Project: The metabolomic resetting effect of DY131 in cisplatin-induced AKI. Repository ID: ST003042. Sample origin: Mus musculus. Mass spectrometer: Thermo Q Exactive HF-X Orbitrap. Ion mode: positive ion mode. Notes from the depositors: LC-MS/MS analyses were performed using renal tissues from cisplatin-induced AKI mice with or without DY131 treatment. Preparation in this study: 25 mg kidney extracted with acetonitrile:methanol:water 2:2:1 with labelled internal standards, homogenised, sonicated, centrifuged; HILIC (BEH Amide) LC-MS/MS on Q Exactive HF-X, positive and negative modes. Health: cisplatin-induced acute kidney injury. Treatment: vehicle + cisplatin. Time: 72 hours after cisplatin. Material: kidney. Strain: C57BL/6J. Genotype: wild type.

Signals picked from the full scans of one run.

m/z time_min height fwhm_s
196.1 0.08 6.0e3 7
137.0 0.10 1.9e5 26
337.1 0.10 2.2e4 23
304.2 0.11 6.8e3 8
256.3 0.15 8.1e4 9
296.3 0.15 9.4e3 6
288.3 0.16 1.9e5 6
194.2 0.16 1.2e5 10
85.1 0.16 6.6e4 5
236.1 0.16 2.7e4 5
140.1 0.18 2.8e5 4
81.0 0.18 1.2e4 10
211.2 0.19 8.9e3 6
186.2 0.21 1.0e4 10
216.1 0.21 7.2e3 10
437.4 0.21 5.5e3 8
251.0 0.21 5.4e3 8
229.2 0.23 7.7e3 14
203.0 0.23 6.9e3 5
227.1 0.26 1.2e4 9
260.2 0.26 1.0e4 20
175.1 0.26 7.0e3 6
176.1 0.27 6.6e3 7
428.0 0.29 3.1e4 4
268.1 0.29 1.4e4 12
354.3 0.29 8.6e3 12
685.2 0.29 6.3e3 6
194.2 0.31 1.2e5 22
338.3 0.31 9.5e3 9
113.0 0.32 9.6e4 15
85.1 0.32 8.8e4 11
200.1 0.32 1.3e4 15
198.2 0.32 1.2e4 12
72.1 0.32 7.8e3 10
71.1 0.34 1.0e4 19
140.1 0.35 3.2e5 23
169.1 0.35 1.7e5 9
227.2 0.35 8.2e3 8
189.1 0.35 6.6e3 14
208.2 0.37 1.9e5 8
163.0 0.37 8.2e4 5
284.1 0.37 6.7e3 6
429.4 0.38 2.8e5 4
155.1 0.38 1.9e5 4
491.3 0.38 1.3e5 3
127.0 0.40 1.0e5 5
85.1 0.40 9.2e4 14
141.1 0.40 5.3e4 17
445.4 0.40 5.1e4 4
264.9 0.42 2.0e4 6
251.1 0.42 1.1e4 8
414.1 0.43 1.5e5 4
162.1 0.43 1.4e5 4
242.0 0.43 9.6e4 3
91.1 0.43 2.3e4 23
154.1 0.45 9.1e4 4
367.3 0.45 2.7e4 4
110.1 0.46 1.0e5 5
226.0 0.46 9.3e4 6
170.1 0.46 2.5e4 5
248.1 0.48 3.6e5 4
151.1 0.48 3.2e5 4
133.1 0.48 2.0e5 4
231.0 0.48 1.8e5 4
249.1 0.48 1.7e5 4
247.1 0.48 1.4e5 3
214.0 0.48 9.9e4 3
461.2 0.48 7.8e4 5
236.1 0.48 4.3e4 21
266.1 0.48 2.6e4 9
236.1 0.49 2.6e5 3
150.1 0.49 3.4e4 8
238.2 0.49 2.1e4 5
812.7 0.51 3.1e5 3
896.8 0.51 3.0e5 3
920.8 0.51 2.8e5 3
795.6 0.51 2.5e5 4
612.2 0.51 2.3e5 3
898.8 0.51 2.2e5 4
870.8 0.51 2.0e5 3
922.8 0.51 1.8e5 3
872.8 0.51 1.8e5 4
946.8 0.51 1.6e5 3
844.7 0.51 1.4e5 3
900.8 0.51 1.2e5 4
846.7 0.51 9.1e4 6
816.7 0.51 8.5e4 3
710.6 0.51 7.4e4 5
680.5 0.52 3.1e5 4
355.1 0.52 3.1e5 5
197.1 0.52 2.9e5 5
311.2 0.52 2.9e5 5
656.5 0.52 2.6e5 5
361.3 0.52 2.5e5 4
686.6 0.52 2.4e5 4
654.5 0.52 2.4e5 4
436.3 0.52 2.1e5 3
708.6 0.52 2.0e5 5
420.3 0.52 1.7e5 3
322.1 0.52 1.5e5 3
734.6 0.52 1.1e5 4
357.1 0.52 7.2e4 3
359.2 0.52 4.2e4 3
307.2 0.52 3.3e4 9
371.2 0.54 3.1e5 4
428.4 0.54 2.5e5 3
91.0 0.54 2.0e5 4
576.5 0.54 1.9e5 3
445.4 0.54 1.2e5 5
190.1 0.54 3.1e4 12
718.6 0.55 3.3e5 3
636.6 0.55 2.4e5 4
617.5 0.55 1.9e5 5
161.1 0.55 1.6e5 5
670.6 0.55 1.5e5 4
383.3 0.55 1.4e5 6
285.3 0.55 1.2e5 3
165.1 0.55 7.8e4 6
243.2 0.55 5.8e4 5
201.2 0.55 5.3e4 5
381.3 0.55 5.0e4 5
290.0 0.55 4.6e4 7
848.7 0.55 4.4e4 5
163.1 0.55 3.6e4 9
75.1 0.55 1.8e4 5
574.6 0.57 3.0e5 5
616.6 0.57 2.7e5 3
503.3 0.57 2.4e5 5
418.2 0.57 2.3e5 5
133.1 0.57 2.1e5 5
329.2 0.57 1.6e5 5
239.1 0.57 1.4e5 5
562.5 0.57 1.3e5 4
95.1 0.57 1.2e5 5
444.4 0.57 1.2e5 5
226.2 0.57 1.1e5 5
149.1 0.57 7.0e4 4
187.1 0.57 6.5e4 31
179.1 0.57 4.3e4 5
403.2 0.58 2.4e5 4
421.3 0.58 1.5e5 4
173.1 0.58 1.1e5 4
188.1 0.58 7.1e4 5
299.3 0.60 3.6e5 5
165.9 0.60 2.8e5 3
130.1 0.60 1.9e5 4
109.1 0.60 1.8e5 5
261.2 0.60 1.6e5 4
293.2 0.60 1.2e5 6
167.9 0.60 9.6e4 5
205.0 0.60 9.1e4 4
253.2 0.60 8.3e4 4
452.4 0.60 4.9e4 7
862.6 0.61 2.1e5 6
105.1 0.61 1.7e5 8
277.2 0.61 1.5e5 5
131.1 0.61 1.2e5 3
319.3 0.61 1.1e5 4
325.2 0.63 3.3e5 3
372.3 0.63 2.4e5 7
614.5 0.63 2.3e5 5
217.2 0.63 2.1e5 9
237.1 0.63 1.6e5 4
623.5 0.64 1.3e5 6
99.0 0.64 1.1e5 8
700.6 0.67 1.3e5 17
89.1 0.72 1.1e5 16
743.6 0.72 9.0e4 7
187.1 0.72 6.6e4 10
140.1 0.73 3.4e5 13
884.5 0.73 1.9e5 4
274.3 0.73 1.1e5 6
203.1 0.75 1.9e5 6
113.1 0.75 4.7e4 7
361.3 0.76 2.9e5 5
95.1 0.78 2.4e5 20
189.1 0.79 2.8e5 4
196.1 0.79 2.1e5 5
137.1 0.79 1.8e5 8
207.2 0.79 7.7e4 15
127.1 0.81 2.2e5 11
191.1 0.81 1.5e5 5
698.6 0.81 1.5e5 4
518.5 0.81 1.0e5 7
194.2 0.81 9.9e4 15
157.1 0.81 8.8e4 5
682.6 0.81 7.5e4 6
520.5 0.81 7.0e4 6
310.2 0.81 5.2e4 9
173.1 0.84 4.1e5 5
212.2 0.84 2.0e5 5
98.1 0.84 8.3e4 12
325.2 0.85 3.6e5 3
116.1 0.85 3.2e5 5
233.1 0.85 1.6e5 5
129.1 0.85 1.0e5 15
80.0 0.85 5.3e4 6
626.5 0.85 4.3e4 7
781.6 0.87 3.6e5 9
353.0 0.87 3.1e4 5
158.1 0.88 1.3e5 10
253.1 0.88 9.3e4 4
160.1 0.88 4.7e4 9
354.0 0.90 6.1e4 7
148.0 0.91 1.3e5 14
304.3 0.93 8.6e4 6
166.1 0.93 5.9e4 9
81.0 0.94 3.9e5 15
100.1 0.94 1.6e5 15
91.0 0.94 1.5e5 5
215.1 0.96 3.6e5 5
138.1 0.96 1.5e5 16
167.2 0.96 1.4e5 8
144.1 0.96 8.7e4 12
208.2 0.97 3.6e5 10
89.1 0.97 2.8e5 9
300.3 0.99 2.3e5 6
747.6 0.99 1.7e5 19
282.3 1.00 3.5e5 6
83.1 1.00 3.1e5 31
118.1 1.00 3.0e5 4
754.5 1.00 2.1e5 11
625.5 1.00 1.8e5 13
140.1 1.02 2.4e5 11
771.6 1.02 2.3e5 15
599.5 1.02 2.0e5 9
84.0 1.02 1.1e5 10
730.5 1.05 3.8e5 9
878.6 1.05 3.5e5 8
169.1 1.05 2.3e5 20
161.1 1.05 2.0e5 4
91.1 1.05 1.4e5 7
749.5 1.06 3.5e5 61
777.6 1.06 2.4e5 19
716.5 1.06 1.5e5 9
535.0 1.09 1.7e5 12
181.0 1.09 7.5e4 28
207.2 1.11 5.9e4 7
83.1 1.12 3.7e5 14
344.3 1.12 1.7e5 9
706.5 1.12 1.2e5 13
144.1 1.12 1.1e5 6
837.6 1.15 4.0e5 19
132.1 1.15 1.0e5 14
175.1 1.15 5.8e4 7
88.1 1.21 3.3e5 5
256.3 1.21 1.7e5 11
778.6 1.23 4.3e5 23
234.1 1.23 4.2e5 3
85.1 1.23 1.4e5 15
95.1 1.23 1.3e5 33
520.5 1.23 9.3e4 6
142.1 1.23 7.7e4 5
700.6 1.24 1.9e5 6
682.6 1.24 1.3e5 5
698.6 1.24 1.1e5 10
300.3 1.26 1.6e5 4
191.1 1.27 1.3e5 9
99.1 1.29 1.5e5 25
113.1 1.29 7.1e4 6
82.0 1.30 1.7e5 16
864.6 1.30 6.1e4 7
83.1 1.33 3.9e5 6
206.1 1.33 2.4e5 31
199.1 1.33 7.3e4 5
385.3 1.35 1.1e5 35
352.2 1.35 9.1e4 7
232.1 1.35 8.7e4 17
106.1 1.35 5.7e4 5
86.1 1.36 2.9e5 4
390.3 1.36 2.0e5 9
304.3 1.36 1.1e5 8
224.1 1.38 1.2e5 19
252.3 1.39 1.4e5 4
82.1 1.42 1.3e5 25
858.6 1.42 1.1e5 14
773.5 1.44 2.0e5 19
137.1 1.44 9.1e4 44
702.5 1.47 7.8e4 14
237.2 1.47 5.9e4 8
140.1 1.48 2.7e5 18
194.2 1.48 1.1e5 27
628.5 1.48 7.7e4 8
144.1 1.50 3.5e5 8
207.2 1.50 6.1e4 5
837.6 1.51 3.6e5 34
777.6 1.51 1.7e5 10
860.6 1.51 6.6e4 5
80.0 1.51 5.9e4 11
752.6 1.53 4.2e5 73
757.6 1.54 3.5e5 12
838.6 1.56 1.2e5 14
183.1 1.57 3.2e5 10
155.0 1.57 5.8e4 7
143.1 1.59 7.1e4 8
83.1 1.61 3.6e5 68
359.1 1.62 6.3e4 5
74.1 1.64 2.4e5 31
187.1 1.64 7.2e4 15
623.5 1.64 4.6e4 6
126.1 1.65 3.6e5 91
121.1 1.65 1.9e5 5
88.1 1.65 1.2e5 17
81.0 1.67 2.0e5 26
754.5 1.68 1.4e5 5
779.6 1.70 1.6e5 22
296.1 1.70 1.5e5 8
162.1 1.70 1.1e5 25
116.1 1.70 8.5e4 18
140.1 1.71 3.1e5 48
150.1 1.73 3.6e5 8
89.1 1.73 9.4e4 12
141.1 1.73 7.0e4 15
256.3 1.74 3.0e5 20
120.1 1.74 1.2e5 28
718.6 1.74 7.3e4 9
180.1 1.74 7.0e4 18
95.1 1.79 1.4e5 10
257.3 1.79 5.3e4 7
791.5 1.80 3.6e5 7
181.0 1.80 1.0e5 6
371.2 1.80 7.6e4 7
148.1 1.83 6.2e4 10
153.1 1.85 1.4e5 53
89.0 1.85 1.1e5 4
777.6 1.85 1.0e5 6
118.1 1.86 8.1e4 7
337.3 1.88 8.6e4 14
168.1 1.88 5.7e4 12
85.1 1.89 1.3e5 26
95.0 1.91 1.8e5 5
88.1 1.94 1.3e5 15
626.5 1.94 1.0e5 27
771.6 1.95 1.7e5 11
212.2 1.95 9.7e4 31
623.5 1.95 7.0e4 28
80.0 1.95 6.1e4 6
726.5 1.97 3.4e5 66
206.1 1.97 1.6e5 57
90.1 1.97 1.6e5 51
700.5 1.97 1.2e5 25
339.3 1.97 6.9e4 24
600.5 1.97 5.1e4 9
754.5 1.98 2.0e5 5
337.3 1.98 1.1e5 26
134.0 1.98 4.2e4 10
130.1 2.00 1.9e5 5
95.1 2.03 2.5e5 8
272.3 2.03 2.0e5 4
118.1 2.03 9.1e4 27
778.6 2.04 1.9e5 13
706.5 2.06 1.6e5 13
776.6 2.06 1.3e5 17
601.5 2.06 9.8e4 20
236.1 2.07 4.9e4 5
74.1 2.09 2.0e5 8
120.1 2.09 1.1e5 20
89.1 2.09 1.1e5 18
80.0 2.10 3.7e4 6
166.0 2.12 5.6e4 7
232.1 2.13 1.8e5 15
728.6 2.13 1.4e5 15
779.6 2.13 8.3e4 5
302.3 2.15 3.3e5 4
599.5 2.15 1.2e5 35
204.1 2.15 5.7e4 9
781.6 2.16 3.7e5 12
167.1 2.16 1.9e5 13
85.1 2.16 9.8e4 14
180.1 2.16 6.0e4 10
148.1 2.16 5.3e4 19
159.0 2.16 5.3e4 8
747.6 2.18 2.6e5 43
74.1 2.18 2.3e5 14
795.6 2.21 2.2e5 12
599.5 2.21 1.6e5 15
82.1 2.22 5.3e4 35
765.5 2.24 3.1e5 11
90.1 2.24 1.9e5 24
771.6 2.24 1.3e5 10
89.1 2.24 9.2e4 20
245.1 2.24 6.1e4 9
701.5 2.24 5.4e4 5
137.0 2.25 2.3e5 16
251.1 2.25 9.8e4 8
285.1 2.27 1.7e5 15
163.1 2.27 8.5e4 9
731.5 2.30 1.9e5 16
143.1 2.30 8.0e4 25
719.6 2.32 7.4e4 15
218.1 2.32 6.7e4 8
368.4 2.33 2.3e5 5
814.6 2.33 1.0e5 5
80.1 2.33 6.0e4 15
398.8 2.33 5.3e4 10
115.1 2.33 4.7e4 8
211.1 2.35 1.9e5 10
366.3 2.35 1.6e5 4
575.5 2.35 6.7e4 14
381.2 2.35 5.9e4 11
